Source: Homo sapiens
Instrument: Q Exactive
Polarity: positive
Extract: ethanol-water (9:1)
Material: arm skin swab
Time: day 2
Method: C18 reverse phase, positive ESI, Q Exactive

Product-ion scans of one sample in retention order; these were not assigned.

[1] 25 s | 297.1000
m/z,relative abundance [%]
122.071,100
297.101,58
166.073,24
123.044,15
101.060,8
99.044,8
269.106,5
97.029,5
123.075,5
85.029,4
59.050,4
81.045,4
87.044,4
233.045,4

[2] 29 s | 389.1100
m/z,relative abundance [%]
389.105,100
140.068,22
329.084,15
163.076,2
123.044,2
243.068,2
162.102,2
310.355,2
123.973,2
188.072,2
94.978,1
81.991,1
78.990,1

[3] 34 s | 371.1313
m/z,relative abundance [%]
371.131,100
205.048,86
266.076,61
339.106,48
140.068,15
267.080,13
206.051,7
340.110,4
87.044,4
73.029,4
85.028,4
97.028,3
198.075,3
173.082,3

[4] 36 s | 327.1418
m/z,relative abundance [%]
327.141,100
140.069,4
309.132,4
241.039,3
233.080,3
89.060,3
87.044,3
310.093,3
85.065,2
83.049,2
129.054,2
85.029,2
78.948,2
59.931,2

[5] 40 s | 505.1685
m/z,relative abundance [%]
505.169,100
140.068,68
175.037,17
343.119,4
198.074,4
175.075,4
231.841,3
60.953,3
53.981,3

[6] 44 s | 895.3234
m/z,relative abundance [%]
413.142,100
505.170,27
414.144,13
506.172,10
589.085,7
761.454,7
639.053,6
194.917,6
463.334,6
224.860,6
101.052,5
72.924,5
86.088,5

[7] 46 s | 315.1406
m/z,relative abundance [%]
149.060,100
315.141,36
105.034,15
150.064,10
297.130,3

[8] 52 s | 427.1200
m/z,relative abundance [%]
427.120,100
140.068,68
137.060,26
225.109,18
83.049,8
183.099,8
221.082,5
320.938,5
59.050,5
379.089,5
305.989,4
399.007,4
109.844,4
127.075,4

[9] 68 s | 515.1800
m/z,relative abundance [%]
515.176,100
140.069,28
317.085,12
448.073,7
113.064,7
502.756,7
82.004,6
96.944,5

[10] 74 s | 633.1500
m/z,relative abundance [%]
229.039,100
247.049,37
140.068,19
203.060,18
185.049,11
211.030,8
230.042,6
298.323,5
248.989,5
368.350,5

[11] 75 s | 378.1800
m/z,relative abundance [%]
181.086,100
199.097,53
182.090,10
200.100,6
137.060,5
121.065,4
199.061,3
85.028,3
93.070,2
155.071,2
166.063,2

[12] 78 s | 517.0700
m/z,relative abundance [%]
343.998,100
345.005,38
264.979,25
325.001,19
265.987,10
362.009,9
252.979,8
363.018,8
334.012,8
140.068,7
210.970,6
204.981,6
123.045,5
237.957,5

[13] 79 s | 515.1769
m/z,relative abundance [%]
515.174,100
317.085,12
139.039,11
131.049,10
163.076,8
220.071,8
283.153,7
350.238,6
267.962,5
253.105,5
151.824,5
307.161,5
90.977,5
57.026,4

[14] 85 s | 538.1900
m/z,relative abundance [%]
303.086,100
151.039,26
304.089,18
123.044,7
139.039,6
337.105,5
339.143,5
223.094,4
165.055,4
181.051,2

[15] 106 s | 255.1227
m/z,relative abundance [%]
255.121,100
237.113,83
219.102,80
177.091,57
167.071,50
191.107,49
99.044,48
109.065,44
239.092,35
135.044,33
159.081,26
173.096,23
149.096,22
111.081,22

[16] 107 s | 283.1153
m/z,relative abundance [%]
283.116,100
265.142,18
266.145,3
99.044,3
247.133,2
259.027,2
241.016,1
165.091,1
205.123,1
183.102,1
123.080,1
109.065,1
95.049,1
229.123,1

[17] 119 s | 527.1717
m/z,relative abundance [%]
181.050,100
151.039,20
185.081,13
182.053,9
153.055,6
199.060,6
325.092,4
155.071,4
169.050,3
140.047,3
81.034,3
295.082,2
109.029,2

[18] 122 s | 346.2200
m/z,relative abundance [%]
99.044,100
265.144,97
293.175,91
137.060,82
183.102,82
109.065,77
125.060,73
95.049,68
167.071,67
181.086,66
283.154,66
123.081,65
125.096,61
313.107,56

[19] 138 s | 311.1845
m/z,relative abundance [%]
311.182,100
209.118,60
125.060,39
125.096,32
99.044,26
107.086,25
123.081,23
293.174,22
95.086,21
109.065,19
163.112,19
93.070,18
109.101,17
71.050,17

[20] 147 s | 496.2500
m/z,relative abundance [%]
123.044,100
299.164,56
107.049,30
189.128,19
176.083,11
300.168,11
151.039,9
246.089,9
181.050,8
197.045,7
125.096,7
124.048,7
177.091,6
107.086,5

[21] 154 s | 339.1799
m/z,relative abundance [%]
339.178,100
123.081,47
99.044,44
95.086,42
163.076,41
181.086,39
109.065,39
153.091,38
141.091,35
125.096,35
111.081,33
81.070,31
107.086,30
135.081,29

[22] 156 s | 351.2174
m/z,relative abundance [%]
351.215,100
99.044,41
153.091,37
211.133,17
109.065,13
193.123,12
125.096,12
183.102,9
135.081,8
107.086,7
123.081,7
93.070,7
101.060,6
133.102,6

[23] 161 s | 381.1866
m/z,relative abundance [%]
381.189,100
99.044,17
109.065,14
59.050,14
123.081,13
107.086,12
125.096,12
95.049,11
95.086,11
93.070,11
149.097,10
151.076,9
81.070,9
165.091,9

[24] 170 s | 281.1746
m/z,relative abundance [%]
263.164,100
281.173,98
95.086,76
137.096,75
107.086,66
123.081,66
81.070,63
93.070,58
99.044,58
135.081,56
121.101,55
109.065,55
109.101,54
245.154,54

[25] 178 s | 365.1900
m/z,relative abundance [%]
365.194,100
123.081,28
95.086,24
125.096,21
81.070,20
99.044,20
93.070,20
107.086,19
293.211,16
109.101,16
135.081,16
149.096,15
121.101,15
133.102,14

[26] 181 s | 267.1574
m/z,relative abundance [%]
267.157,100
249.149,30
99.044,26
121.101,25
209.118,24
95.086,22
93.070,20
81.070,19
107.086,18
123.081,16
111.081,16
249.185,16
119.086,16
231.139,15

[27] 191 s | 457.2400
m/z,relative abundance [%]
125.096,100
99.044,97
107.086,70
123.081,69
95.086,66
93.070,59
59.050,57
109.065,56
149.096,55
133.101,55
227.128,50
81.070,49
109.102,48
71.050,46

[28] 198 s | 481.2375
m/z,relative abundance [%]
481.237,100
125.096,23
99.044,18
123.042,18
107.086,18
95.086,17
93.070,16
109.101,16
123.081,14
109.065,14
165.092,13
149.097,12
81.070,12
133.102,12

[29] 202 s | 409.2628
m/z,relative abundance [%]
409.258,100
99.044,35
95.086,30
107.086,30
125.096,26
81.070,26
127.112,24
123.081,23
109.065,23
109.102,20
93.070,20
127.075,20
165.091,19
97.065,19

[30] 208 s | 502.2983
m/z,relative abundance [%]
125.096,100
99.044,84
107.086,81
95.086,75
81.070,74
123.081,64
93.070,61
227.128,60
109.101,58
109.065,58
151.112,54
97.065,53
163.112,49
111.081,49
